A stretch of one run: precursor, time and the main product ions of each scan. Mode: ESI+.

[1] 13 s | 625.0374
477.9900	6
540.0061	15
558.0188	4
622.0286	100
623.0325	36

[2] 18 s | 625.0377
477.9906	6
540.0074	14
558.0175	5
622.0282	100
623.0320	35

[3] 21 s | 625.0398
477.9863	5
540.0063	15
558.0202	5
622.0289	100
623.0316	37

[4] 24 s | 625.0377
477.9895	6
540.0066	13
558.0165	5
622.0290	100
623.0320	38

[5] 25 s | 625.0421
477.9884	5
540.0063	14
622.0294	100
623.0326	33

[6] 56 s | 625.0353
477.9888	6
540.0060	13
558.0179	5
622.0289	100
623.0327	31

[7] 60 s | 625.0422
393.9715	4
477.9893	6
540.0066	14
558.0158	4
622.0284	100
623.0314	35

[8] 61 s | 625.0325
477.9890	6
540.0057	14
622.0283	100
623.0321	33

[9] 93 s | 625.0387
393.9699	4
477.9887	5
540.0057	15
558.0172	5
622.0289	100
623.0309	35

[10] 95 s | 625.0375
393.9714	4
477.9911	6
540.0068	15
558.0163	5
622.0294	100
623.0321	35

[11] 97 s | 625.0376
477.9898	5
540.0066	15
558.0173	5
622.0290	100
623.0314	35

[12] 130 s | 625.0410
477.9896	6
540.0065	15
541.0090	4
622.0294	100
623.0322	34

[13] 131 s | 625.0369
477.9911	5
540.0067	14
558.0176	5
622.0287	100
623.0320	39

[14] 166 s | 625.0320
477.9885	6
540.0068	14
558.0166	5
622.0283	100
623.0322	31

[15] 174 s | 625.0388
393.9706	4
477.9908	7
540.0065	15
558.0154	5
622.0292	100
623.0317	35

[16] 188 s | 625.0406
455.9862	4
475.9925	4
477.9893	5
540.0067	14
558.0148	5
622.0289	100
623.0315	34

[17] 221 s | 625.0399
393.9702	4
475.9935	4
477.9899	7
540.0063	16
541.0089	5
558.0165	5
622.0287	100
623.0323	39

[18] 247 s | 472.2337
182.0974	14
183.1023	100
184.1049	11

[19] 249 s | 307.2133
83.0864	10
118.0697	8
121.0108	9
122.9907	5
137.0136	8
139.0290	8
147.1129	6
153.0072	17
155.0152	15
156.0178	6
156.9988	5
159.0863	5
169.0350	6
171.0131	100
172.0115	6
173.0119	6
174.0990	6
176.1066	5
189.0279	7
189.1224	5
192.0548	5
204.0276	6
207.1343	6
209.0001	6
213.0260	5
226.1171	6
238.0033	6
239.1152	11
253.1277	9
255.0953	7
281.9993	8

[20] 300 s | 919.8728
104.0538	49
114.0743	46
117.0994	54
120.0788	98
129.1117	73
132.0656	58
141.1055	45
159.0911	100
168.0657	45
181.1129	44
213.0472	48
222.0773	50
224.1039	49
226.1195	65
240.1027	63
242.1344	46
247.1492	64
259.0930	68
277.1451	78
322.1204	45
378.2276	46
387.2212	45
463.2172	53
472.2990	52
493.2906	56
564.4929	45
572.2883	48
635.0304	44
644.8718	53
702.2556	47
710.4141	44
734.3629	49
753.3778	52
847.6202	57
860.2397	47
911.4306	46

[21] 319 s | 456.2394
182.0959	13
183.1021	100
184.1058	16

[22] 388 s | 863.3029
242.2845	34
243.2873	5
622.0277	100
623.0292	13

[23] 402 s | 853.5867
84.0840	8
115.0788	7
120.0789	5
136.0773	5
157.0936	5
173.1295	10
184.0338	5
197.0231	6
205.0945	6
264.2721	6
297.1174	5
298.1371	5
315.0606	5
326.9227	5
334.2176	8
340.1558	6
355.1939	5
358.1752	6
421.2501	7
429.2843	6
471.2274	5
506.9989	6
531.0258	5
573.2991	6
589.2348	5
620.3633	6
641.3135	6
671.1134	6
706.0403	6
753.9260	5
779.9331	7
781.3466	5
787.1396	5
809.7098	5
837.4419	5
853.5809	100

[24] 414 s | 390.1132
149.0184	4
167.0553	9
207.0327	17
208.0322	5
223.0631	26
225.0428	100
226.0446	19
227.0244	11
281.0496	7
283.0291	4
299.0612	25
300.0641	9

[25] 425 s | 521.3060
165.1261	4
169.0480	4
175.9915	4
184.0733	10
200.0629	4
215.0177	4
224.8978	4
238.0871	3
251.0118	4
252.9677	4
255.8438	3
272.8972	3
303.8599	4
311.0715	3
352.9565	4
358.9713	3
373.1817	3
385.8307	3
395.7320	3
409.7773	4
430.2589	3
455.8758	3
456.1148	3
463.3030	11
464.3049	4
476.2198	4
517.3671	3
519.3134	3
521.3091	100

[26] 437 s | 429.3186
107.0563	5
135.0668	5
138.9881	4
153.9355	5
183.1257	6
205.1066	7
232.8736	6
249.9946	5
260.9929	5
272.1476	6
282.0966	6
305.8575	4
306.8342	6
310.2078	5
310.9286	4
311.2923	28
312.2913	13
312.7817	5
324.3268	85
324.3908	6
325.3282	39
370.7831	4
376.8695	5
388.2315	5
409.0943	5
429.3181	100

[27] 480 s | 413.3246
114.0949	5
115.9606	5
119.0900	4
125.1332	7
153.1338	5
164.9853	4
177.0082	6
184.0675	5
184.8934	4
197.9087	6
244.0169	5
247.2400	4
258.0521	5
302.1738	4
413.3222	100

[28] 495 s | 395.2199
98.9587	17
116.9732	36
130.9980	21
142.9998	14
145.0163	12
148.9610	36
157.0181	22
158.9989	20
163.0046	11
163.0250	18
164.9689	11
165.0220	13
167.0375	17
170.9958	32
172.9934	26
173.0085	28
174.9901	100
176.9843	36
177.0028	25
181.0523	34
185.0125	28
187.0082	12
189.0063	60
191.0021	29
191.0180	26
198.9998	14
199.0317	15
199.0644	11
209.0821	11
213.0434	17
327.1626	27
331.1779	20
347.1895	28
348.1951	12
349.1862	22
367.1964	21

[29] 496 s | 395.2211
116.9726	42
130.9996	24
142.9986	17
145.0147	24
148.9613	53
149.0136	22
153.0197	24
155.0145	14
156.9783	22
157.0161	28
159.0077	21
161.0120	19
167.0372	19
170.9954	59
172.9914	32
173.0094	36
174.9924	91
177.0022	39
179.0018	19
181.0528	30
185.0086	24
187.0071	14
189.0041	100
191.0037	36
191.0197	44
199.0264	27
203.0235	30
205.0173	18
213.0438	15
313.1700	25
327.1629	32
331.1828	18
347.1891	18
349.1867	15
365.2080	14
367.1996	27

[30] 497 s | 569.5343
123.0345	3
131.0883	4
133.9732	4
145.1024	3
148.1251	3
149.1007	5
149.1494	3
193.1977	3
201.0670	3
225.0420	3
254.0546	3
266.1088	3
273.2188	3
275.2652	3
286.8943	3
290.8989	5
295.9242	3
307.8653	3
313.2050	4
313.2904	5
317.2496	15
318.2538	6
323.9868	3
331.2142	8
331.3011	7
332.2190	3
349.2327	5
358.1734	4
370.3247	4
426.0043	4
429.2511	3
502.6792	3
531.3742	3
535.3519	3
551.5255	5
569.5302	100

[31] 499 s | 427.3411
93.0461	3
109.0988	4
114.0906	3
117.9642	2
126.9711	3
168.9782	6
171.0139	3
174.0562	3
187.0095	3
191.0768	6
191.9977	2
203.0573	3
208.0188	3
209.1029	3
211.0951	3
220.0313	3
233.1338	3
251.0576	3
263.9030	3
291.2660	3
311.2876	2
314.2939	3
323.0747	3
323.0966	3
324.3227	11
330.3282	3
359.7335	3
371.2149	3
375.3342	3
392.8177	2
406.7324	3
427.3383	100

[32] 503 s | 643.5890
121.0092	4
137.0098	16
153.0050	9
155.0209	26
171.0149	100
172.0131	9
173.0132	4
203.0367	4
313.1519	4
391.3083	40
392.3075	8
393.3050	9
394.3111	5
407.3004	5
643.5933	14

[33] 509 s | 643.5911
137.0083	5
139.0229	5
153.0054	8
155.0195	25
171.0138	100
172.0140	10
391.3057	25
392.3096	7
408.2912	6
643.5876	13

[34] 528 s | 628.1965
167.0557	13
207.0345	9
223.0636	63
224.0610	8
225.0448	62
226.0445	8
245.0464	5
267.9971	9
268.9781	10
281.0548	19
284.0223	5
285.0107	34
286.0127	10
287.0080	4
297.0793	5
299.0613	58
300.0642	18
301.0558	10
303.0223	11
305.0163	7
341.0199	11
355.0721	100
356.0700	23
357.0644	25
359.0285	29
361.0292	6
371.1035	18
372.8144	5
373.0822	16
374.0818	6
429.0927	6
430.1123	4
625.0359	8

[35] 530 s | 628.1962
167.0576	13
223.0644	77
224.0654	7
225.0431	45
226.0466	12
266.9966	8
268.9796	8
281.0516	13
285.0090	58
286.0117	9
287.0099	5
297.0835	7
298.0862	5
299.0627	78
300.0637	23
301.0640	12
303.0213	20
341.0187	8
355.0705	100
356.0721	27
357.0668	18
359.0288	29
360.0331	12
361.0294	5
371.1008	12
373.0829	11
374.0833	5
429.0953	7

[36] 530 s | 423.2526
116.9752	12
131.0008	29
140.9849	13
140.9980	13
142.9999	13
145.0159	9
148.9627	15
149.0078	10
153.0209	11
156.9823	21
157.0154	26
158.9752	15
158.9954	16
167.0353	13
170.9971	63
173.0102	40
174.9902	100
176.9854	19
177.0056	44
178.9983	10
184.9829	10
185.0113	10
187.0249	16
189.0070	91
191.0036	28
195.0714	17
199.0238	13
201.0422	12
203.0216	48
205.0155	11
213.0455	10
223.0964	13
301.1286	12
341.1993	14
359.2057	11
395.2357	14

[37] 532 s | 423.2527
115.9650	18
116.9829	18
131.0013	30
136.9921	14
142.9996	16
144.9963	18
145.0140	20
148.9626	17
156.9855	15
157.0157	34
158.9771	16
158.9947	30
162.9925	15
167.0374	21
170.9954	32
171.0296	32
173.0116	39
174.9900	83
175.0262	19
176.9851	35
177.0059	50
179.0031	37
181.0532	42
185.0093	23
189.0052	100
190.9990	22
191.0215	25
195.0674	24
199.0243	17
201.0223	14
203.0222	26
205.0343	15
255.0871	16
341.1980	28
355.1991	19
395.2302	34

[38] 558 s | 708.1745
149.0471	4
167.0559	6
184.0705	5
185.0835	3
224.0654	5
225.0582	6
226.0408	4
227.0549	4
228.0319	4
239.1024	5
285.0115	7
299.0580	9
300.0639	10
301.0592	8
305.0207	3
306.0235	4
313.2746	3
355.0715	4
356.0693	10
357.0719	22
358.0676	10
359.0262	5
359.0688	5
360.0330	4
360.0654	4
361.0270	9
362.0339	7
365.0236	3
372.1013	5
374.0854	3
393.7372	3
430.0866	4
431.1072	4
432.0927	6
495.2465	3
708.1709	100

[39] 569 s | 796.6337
104.1062	10
219.1373	4
268.8153	4
283.2375	3
345.0032	4
412.7570	3
498.3853	5
778.0434	4
794.6230	4
796.6294	100

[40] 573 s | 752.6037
95.0843	4
104.1075	12
109.1001	4
118.0512	35
132.0984	6
135.1191	5
163.1107	4
170.1160	4
174.1368	4
190.8995	4
339.2861	4
355.7655	4
370.7915	4
445.0930	4
451.8470	4
519.0573	4
536.2429	4
555.6927	5
597.3171	4
607.9050	4
752.6079	100

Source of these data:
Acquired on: impact
Method: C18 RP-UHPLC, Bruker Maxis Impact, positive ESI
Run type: blank
Study: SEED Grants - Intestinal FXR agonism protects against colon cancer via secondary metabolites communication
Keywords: SEED Grants, Mouse, GNPS, Metabolomics
MassIVE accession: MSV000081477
